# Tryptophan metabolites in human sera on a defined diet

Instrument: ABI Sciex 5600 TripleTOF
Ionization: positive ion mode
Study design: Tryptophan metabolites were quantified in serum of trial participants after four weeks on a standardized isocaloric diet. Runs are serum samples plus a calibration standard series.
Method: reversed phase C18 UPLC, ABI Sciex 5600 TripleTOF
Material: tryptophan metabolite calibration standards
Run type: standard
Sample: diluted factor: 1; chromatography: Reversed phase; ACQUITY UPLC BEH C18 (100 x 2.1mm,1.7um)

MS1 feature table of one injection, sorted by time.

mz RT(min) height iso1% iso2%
269.142 16.75 9.9e1 - -
139.054 16.75 6.8e1 - -
438.434 16.79 1.8e2 - -
193.106 16.79 1.7e2 - -
223.120 16.79 1.6e2 - -
291.192 16.79 1.6e2 - -
235.160 16.79 1.6e2 - -
421.407 16.79 1.4e2 - -
127.124 16.79 1.2e2 - -
227.227 16.79 1.1e2 - -
182.983 16.79 1.1e2 - -
93.078 16.79 6.4e1 - -
151.145 16.79 5.4e1 - -
110.019 16.79 5.2e1 - -
133.942 16.79 5.1e1 - -
158.100 16.79 4.9e1 - -
185.135 16.83 2.4e2 - -
84.004 16.83 2.3e2 - -
164.161 16.83 1.9e2 - -
66.038 16.83 1.7e2 - -
91.062 16.83 1.5e2 - -
70.996 16.83 1.5e2 - -
103.965 16.83 1.4e2 - -
141.007 16.83 1.2e2 - -
61.012 16.83 1.1e2 - -
191.127 16.83 1.0e2 - -
74.066 16.83 9.5e1 - -
372.371 16.83 8.5e1 - -
141.973 16.83 8.3e1 - -
170.114 16.83 8.1e1 - -
350.296 16.83 7.7e1 - -
109.093 16.83 7.6e1 - -
88.082 16.83 7.6e1 - -
128.086 16.83 7.1e1 - -
177.075 16.83 5.8e1 - -
57.938 16.83 5.1e1 - -
111.054 16.83 5.0e1 - -
131.132 16.83 4.8e1 - -
226.977 16.87 1.7e2 - -
181.106 16.87 1.5e2 - -
